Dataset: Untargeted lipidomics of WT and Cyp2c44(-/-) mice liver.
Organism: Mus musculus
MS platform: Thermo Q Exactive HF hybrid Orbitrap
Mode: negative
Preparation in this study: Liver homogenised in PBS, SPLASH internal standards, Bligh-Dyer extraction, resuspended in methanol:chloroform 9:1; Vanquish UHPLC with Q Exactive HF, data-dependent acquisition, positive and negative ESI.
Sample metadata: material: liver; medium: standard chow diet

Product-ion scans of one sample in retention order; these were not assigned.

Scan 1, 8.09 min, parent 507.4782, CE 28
strong (>30%): 507.4791
weak (<5%): 126.8672 126.8780 300.9526

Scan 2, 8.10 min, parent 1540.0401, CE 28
strong (>30%): 253.2175 760.4935
medium (5-30%): 283.2435 327.2338 761.4960
weak (<5%): 140.0121

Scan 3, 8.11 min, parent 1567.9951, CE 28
strong (>30%): 152.9961 255.2332 806.4992
medium (5-30%): 253.2175 279.2335 280.2363 283.2424 327.2343 391.2263 409.2364 719.4676 760.4933 761.4958 762.5012 786.5094 787.5115 788.5126 807.4999

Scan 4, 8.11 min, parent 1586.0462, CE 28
strong (>30%): 152.9960 255.2330 806.4993 807.5023
medium (5-30%): 256.2365 327.2329 391.2262 409.2366 719.4638 720.4702
weak (<5%): 392.2285 808.5044

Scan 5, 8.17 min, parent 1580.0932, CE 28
strong (>30%): 253.2174 255.2331 279.2332 301.2178 740.5248 764.5241 800.5452 824.5460
medium (5-30%): 168.0434 257.2271 300.9589 303.2343 714.5073 790.5407 850.5635
weak (<5%): 224.0696 765.5281 774.5313

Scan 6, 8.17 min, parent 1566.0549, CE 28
strong (>30%): 786.5090
medium (5-30%): 279.2333 283.2437 303.2337 327.2338 760.4966 787.5134

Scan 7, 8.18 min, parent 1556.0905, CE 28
strong (>30%): 253.2174 279.2331 740.5244 800.5457
medium (5-30%): 280.2372
weak (<5%): 168.0439 741.5332 801.5501

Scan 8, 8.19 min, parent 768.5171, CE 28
strong (>30%): 255.2333 279.2334 768.5196
medium (5-30%): 78.9587 152.9960 256.2357 280.2368 300.9706 303.2332 391.2260
weak (<5%): 194.0228

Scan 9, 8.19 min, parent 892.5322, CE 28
strong (>30%): 112.9859
medium (5-30%): 68.9949 300.9651
weak (<5%): 255.2337

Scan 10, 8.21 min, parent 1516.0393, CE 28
strong (>30%): 253.2174 303.2336 736.4930 760.4932
medium (5-30%): 140.0121 255.2333 737.4961
weak (<5%): 196.0385 259.2428 1516.0242

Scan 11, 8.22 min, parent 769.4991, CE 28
strong (>30%): 255.2332 303.2336 769.5090
medium (5-30%): 78.9588 152.9961 171.0067 256.2368 259.2431 279.2334 280.2366 304.2364 391.2277 392.2294
weak (<5%): 59.0139 281.2389 483.2738

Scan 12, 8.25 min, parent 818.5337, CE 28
strong (>30%): 152.9962 279.2333 281.2488 283.2652 301.2182 766.5388 818.5399
medium (5-30%): 59.0142 61.9884 78.9586 255.2328 257.2275 280.2369 282.2521 295.2285 419.2570 758.5312 768.5463

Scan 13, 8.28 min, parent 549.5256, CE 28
strong (>30%): 549.5262
weak (<5%): 61.0589 61.0627 300.9464 300.9891

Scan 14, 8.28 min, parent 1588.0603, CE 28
strong (>30%): 152.9960 255.2332 782.4985 783.5014
medium (5-30%): 212.7921 256.2363 300.9491 300.9822 303.2341 304.2364 391.2275 409.2348 695.4677 696.4718
weak (<5%): 142.7546 380.7152 569.1152 833.5219

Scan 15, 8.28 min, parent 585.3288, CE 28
strong (>30%): 159.0848
medium (5-30%): 300.9423 300.9813
weak (<5%): 218.9133

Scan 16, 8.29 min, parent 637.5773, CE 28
strong (>30%): 300.9736 637.5789
medium (5-30%): 131.1635 165.0474 591.5722

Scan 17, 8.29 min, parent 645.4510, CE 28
strong (>30%): 146.0821 217.2682 277.1239 300.9601 513.1391
medium (5-30%): 51.9403

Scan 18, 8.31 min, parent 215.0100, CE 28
strong (>30%): 215.0101
weak (<5%): 50.9791 59.0140 153.1288 171.1037 197.1183

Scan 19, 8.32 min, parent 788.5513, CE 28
strong (>30%): 241.2176 279.2335 728.5248
medium (5-30%): 280.2375 303.2338 305.2498 729.5289
weak (<5%): 78.9588

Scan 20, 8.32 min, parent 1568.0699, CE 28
strong (>30%): 281.2490 762.5088
medium (5-30%): 255.2328 257.2273 279.2334 301.2181 303.2334 736.4939 763.5098
weak (<5%): 140.0121 1568.0638

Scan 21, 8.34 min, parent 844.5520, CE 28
strong (>30%): 152.9962 283.2665 844.5516
medium (5-30%): 78.9587 194.0226 284.2697 327.2337 419.2574
weak (<5%): 300.9716

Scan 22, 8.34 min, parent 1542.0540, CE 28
strong (>30%): 255.2332 301.2180 736.4933
medium (5-30%): 257.2278 737.4971
weak (<5%): 452.2789

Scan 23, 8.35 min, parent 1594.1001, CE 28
strong (>30%): 241.2175 255.2332 279.2331 327.2339 728.5244 762.5089 788.5334 790.5411 850.5627
medium (5-30%): 140.0124 281.2492 283.2435 301.2180 303.2334 305.2494 480.3103 789.5307 1594.0870

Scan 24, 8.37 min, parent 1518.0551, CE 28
strong (>30%): 255.2334 712.4934 736.4924
medium (5-30%): 140.0120 253.2167 257.2275 277.2176 279.2338 301.2179 737.4960 762.5062
weak (<5%): 452.2735

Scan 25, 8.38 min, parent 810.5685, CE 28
strong (>30%): 78.9586 152.9959 255.2328 283.2653 284.2684 301.2187 750.5439
medium (5-30%): 217.2605 222.1555 246.9866 257.2271 279.2333 285.2696 303.2337 448.3231 466.3293 723.4780 751.5496

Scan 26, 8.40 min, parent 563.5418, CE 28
strong (>30%): 563.5417
medium (5-30%): 217.2538
weak (<5%): 67.0468 186.0674 342.3505 447.9047 512.6028

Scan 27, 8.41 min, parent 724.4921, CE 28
strong (>30%): 241.2163 255.2332 256.2355 300.9527 303.2340 304.2369 724.4992
medium (5-30%): 68.0157 78.9584 669.8127 708.1428

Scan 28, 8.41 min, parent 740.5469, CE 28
strong (>30%): 241.2177 288.2932 740.5461
medium (5-30%): 152.9961 289.2966 300.9714
weak (<5%): 78.9587

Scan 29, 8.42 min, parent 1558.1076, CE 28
strong (>30%): 253.2175 255.2332 303.2339 716.5248 717.5288 766.5386 767.5444 776.5435 777.5472 826.5619 827.5656
medium (5-30%): 254.2208 256.2360 259.2427 281.2500 300.9499 304.2372 480.3077

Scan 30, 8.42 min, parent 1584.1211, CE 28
strong (>30%): 253.2175 255.2332 281.2492 303.2334 742.5416 766.5401 767.5435 802.5602 826.5597 827.5634
medium (5-30%): 254.2215 256.2365 279.2330 282.2522 304.2373 743.5411 792.5532 803.5656

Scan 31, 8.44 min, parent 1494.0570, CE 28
strong (>30%): 255.2331 762.5092 763.5120
medium (5-30%): 140.0119 196.0389 256.2368 283.2433 284.2474 300.9582 327.2337 328.2365 452.2795 764.5115

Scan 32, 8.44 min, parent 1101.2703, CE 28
strong (>30%): 91.0223 165.0409 223.0284 239.0601
medium (5-30%): 149.0098 217.2538 300.9690 307.3648

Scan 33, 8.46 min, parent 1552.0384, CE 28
strong (>30%): 255.2333 281.2491 762.5092 788.5248
medium (5-30%): 140.0121 196.0379 283.2435 327.2337 763.5085 789.5299

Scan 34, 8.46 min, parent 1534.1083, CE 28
strong (>30%): 253.2175 255.2330 279.2332 716.5242 742.5399 776.5435 802.5616
medium (5-30%): 168.0438 281.2483 300.9685 480.3090 803.5663
weak (<5%): 254.2216 280.2367 717.5221

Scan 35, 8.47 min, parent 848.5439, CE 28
strong (>30%): 152.9963 283.2666 848.5453
medium (5-30%): 78.9586 89.0245 300.9361 300.9797 327.2329 419.2567 747.4943
weak (<5%): 241.0132 279.2332 412.9613

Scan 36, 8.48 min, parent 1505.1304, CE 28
strong (>30%): 168.0433 687.5448 747.5672
medium (5-30%): 255.2331 279.2332 688.5494 742.5390
weak (<5%): 300.9493 802.5631

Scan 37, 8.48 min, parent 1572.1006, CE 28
strong (>30%): 281.2491 788.5239
medium (5-30%): 283.2435 300.9641 327.2336 789.5264
weak (<5%): 140.0116 478.2939 788.3553

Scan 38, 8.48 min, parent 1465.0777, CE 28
strong (>30%): 255.2334 762.5092
medium (5-30%): 140.0114 212.9057 283.2429 300.9619 327.2338 763.5114 1465.0791
weak (<5%): 196.0384 452.2787

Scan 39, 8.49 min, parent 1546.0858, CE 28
strong (>30%): 281.2489 762.5089 788.5247
medium (5-30%): 255.2334 283.2434 327.2337 789.5287
weak (<5%): 140.0122 1546.0991

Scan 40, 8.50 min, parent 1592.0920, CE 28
strong (>30%): 152.9960 283.2649 834.5306 835.5338
medium (5-30%): 284.2682 300.9652 327.2345 419.2568 420.2601 437.2681 747.5004 748.4998

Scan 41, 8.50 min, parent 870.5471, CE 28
strong (>30%): 68.9949 112.9859
weak (<5%): 279.2327 300.9848 870.5571

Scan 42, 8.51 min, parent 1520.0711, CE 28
strong (>30%): 255.2332 762.5090
medium (5-30%): 283.2434 327.2336 763.5115
weak (<5%): 452.2789

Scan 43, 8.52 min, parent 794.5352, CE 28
strong (>30%): 255.2330 279.2335 283.2649 303.2339 742.5400 794.5411
medium (5-30%): 78.9588 121.9774 170.1513 174.0039 256.2375 280.2371 281.2394 300.9507 307.2638 743.5347 744.5448

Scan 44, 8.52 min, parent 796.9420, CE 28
strong (>30%): 152.9964 279.2329 283.2646 300.9782 303.2345
medium (5-30%): 71.9534 78.9587 182.8431 259.2400 269.2492 280.2362 284.2692 304.2358 419.2610

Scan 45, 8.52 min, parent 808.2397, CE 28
strong (>30%): 82.8721 172.1770 217.2604 283.2646 300.9697 303.2330 747.5512 758.3993 801.8289
medium (5-30%): 60.0424 62.9068 182.8514

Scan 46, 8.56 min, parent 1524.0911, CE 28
strong (>30%): 255.2332 303.2336 304.2371 738.5097 739.5126 740.5158 764.5238 765.5272 766.5312
medium (5-30%): 140.0122 196.0383 256.2364 259.2428 281.2491 282.2529 305.2399 1524.0935
weak (<5%): 260.2470

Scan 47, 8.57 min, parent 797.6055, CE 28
strong (>30%): 241.2175 288.2931 737.5845
medium (5-30%): 289.2964 738.5883 797.6063

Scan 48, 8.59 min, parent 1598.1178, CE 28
strong (>30%): 281.2490 303.2336 764.5244
medium (5-30%): 255.2331 259.2429 765.5267 1598.1147

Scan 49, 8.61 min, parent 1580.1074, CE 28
strong (>30%): 327.2333 746.5139 747.5175
medium (5-30%): 196.0378 283.2404 284.2456 328.2375 418.2755 436.2846 437.2854 748.5259
weak (<5%): 140.0118 229.1955 300.9787

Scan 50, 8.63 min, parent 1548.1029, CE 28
strong (>30%): 255.2332 279.2333 714.5088 715.5120
medium (5-30%): 256.2365 280.2366
weak (<5%): 140.0120

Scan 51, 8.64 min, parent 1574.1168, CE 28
strong (>30%): 279.2332 281.2489 740.5242
medium (5-30%): 283.2649 305.2497 741.5269 764.5250 1574.1194
weak (<5%): 255.2334 280.2370 301.2175

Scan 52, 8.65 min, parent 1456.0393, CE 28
strong (>30%): 279.2333 714.5088 740.5246
medium (5-30%): 255.2331 281.2490 305.2494 715.5138 741.5273
weak (<5%): 280.2369

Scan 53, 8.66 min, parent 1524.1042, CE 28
strong (>30%): 255.2331 279.2332 714.5087 715.5120
medium (5-30%): 256.2367 280.2365
weak (<5%): 140.0122

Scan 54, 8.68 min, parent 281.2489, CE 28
strong (>30%): 281.2491
weak (<5%): 253.2345

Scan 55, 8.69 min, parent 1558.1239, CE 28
strong (>30%): 303.2335 329.2492 748.5297
medium (5-30%): 436.2841 749.5353 1558.1422
weak (<5%): 462.3001

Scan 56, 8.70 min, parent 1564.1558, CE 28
strong (>30%): 255.2332 281.2490 744.5561
medium (5-30%): 256.2365 282.2523 745.5595 804.5773 805.5806

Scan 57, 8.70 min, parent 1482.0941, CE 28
strong (>30%): 303.2334 722.5135 723.5162
medium (5-30%): 140.0121 196.0386 259.2433 304.2369 418.2745 436.2833 437.2870 724.5185
weak (<5%): 748.5272 749.5310

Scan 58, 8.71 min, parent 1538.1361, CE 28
strong (>30%): 255.2332 281.2489
medium (5-30%): 718.5399 744.5554 778.5604 804.5764

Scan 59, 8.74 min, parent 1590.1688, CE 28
strong (>30%): 255.2332 279.2332 281.2488 283.2645 744.5563 770.5712 804.5771 830.5929
medium (5-30%): 307.2654
weak (<5%): 168.0434 224.0691 771.5757 805.5812

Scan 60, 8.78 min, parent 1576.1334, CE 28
strong (>30%): 283.2678 790.5408
medium (5-30%): 327.2337 791.5440
weak (<5%): 480.3101 1576.1367

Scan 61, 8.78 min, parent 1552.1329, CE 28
strong (>30%): 283.2647 303.2337 766.5406
medium (5-30%): 259.2432 767.5435 1552.1346
weak (<5%): 480.3102

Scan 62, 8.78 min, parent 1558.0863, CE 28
strong (>30%): 283.2663 303.2336 766.5402 790.5403
medium (5-30%): 140.0121 196.0383 327.2335 480.3101 767.5419 791.5430

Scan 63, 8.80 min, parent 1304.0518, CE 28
strong (>30%): 283.2647 303.2337 766.5405
medium (5-30%): 767.5420
weak (<5%): 140.0116 259.2421 304.2347

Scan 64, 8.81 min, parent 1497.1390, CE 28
strong (>30%): 283.2645 303.2336 766.5403
medium (5-30%): 259.2437 480.3107 767.5413 1497.1422
weak (<5%): 140.0121 196.0381 304.2384

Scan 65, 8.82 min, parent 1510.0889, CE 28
strong (>30%): 279.2333 281.2491 283.2646 303.2337 742.5402 743.5438 766.5402 767.5435
medium (5-30%): 140.0121 196.0384 259.2427 280.2365 282.2520 284.2679 304.2369 307.2652 480.3097 768.5441

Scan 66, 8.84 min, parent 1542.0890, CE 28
strong (>30%): 279.2333 283.2671 303.2337 766.5408 767.5434 774.5452 775.5480
medium (5-30%): 140.0121 196.0384 280.2363 281.2484 284.2710 304.2376 327.2341 464.3173 742.5409 743.5449 768.5490

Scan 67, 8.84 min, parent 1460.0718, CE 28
strong (>30%): 255.2332 279.2332 281.2490 283.2647 716.5244 742.5406
medium (5-30%): 140.0118 280.2366 717.5283 743.5453
weak (<5%): 196.0378 253.2172 282.2536

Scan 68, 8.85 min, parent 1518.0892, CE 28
strong (>30%): 279.2333 283.2678 742.5407 774.5455
medium (5-30%): 140.0120 196.0377 280.2367 281.2477 284.2691 303.2334 327.2336 331.2652 464.3147 743.5433 744.5455 750.5460 766.5419 775.5496

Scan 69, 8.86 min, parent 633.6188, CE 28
strong (>30%): 633.6197
weak (<5%): 70.4016 70.4065

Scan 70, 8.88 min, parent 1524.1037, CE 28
strong (>30%): 279.2332 283.2649 297.2804 303.2336 742.5404 780.5562
medium (5-30%): 140.0118 196.0380 259.2419 280.2365 300.9441 305.2494 743.5434 750.5440 776.5632 777.5699 778.5699 781.5605

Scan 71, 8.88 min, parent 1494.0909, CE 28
strong (>30%): 279.2334 283.2650 303.2338 742.5402 750.5454
medium (5-30%): 140.0123 196.0378 331.2652 446.3028 464.3143 743.5453 751.5464 776.5635
weak (<5%): 259.2434 280.2357 281.2484

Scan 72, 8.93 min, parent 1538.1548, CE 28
strong (>30%): 303.2336 750.5452
medium (5-30%): 259.2436 281.2491 446.3049 464.3147 751.5482 1538.1620
weak (<5%): 196.0380 700.5312

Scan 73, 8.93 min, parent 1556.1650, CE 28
strong (>30%): 283.2645 305.2493 768.5556
medium (5-30%): 140.0121 303.2330 331.2650 480.3085 769.5598 794.5712 1556.1742
weak (<5%): 196.0379 279.2345 284.2690 300.9519 306.2526 767.5477

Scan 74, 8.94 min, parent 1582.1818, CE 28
strong (>30%): 283.2648 331.2653 794.5723 795.5759
medium (5-30%): 140.0123 196.0387 284.2684 303.2339 305.2499 311.2975 332.2687 768.5560 769.5596
weak (<5%): 796.5869
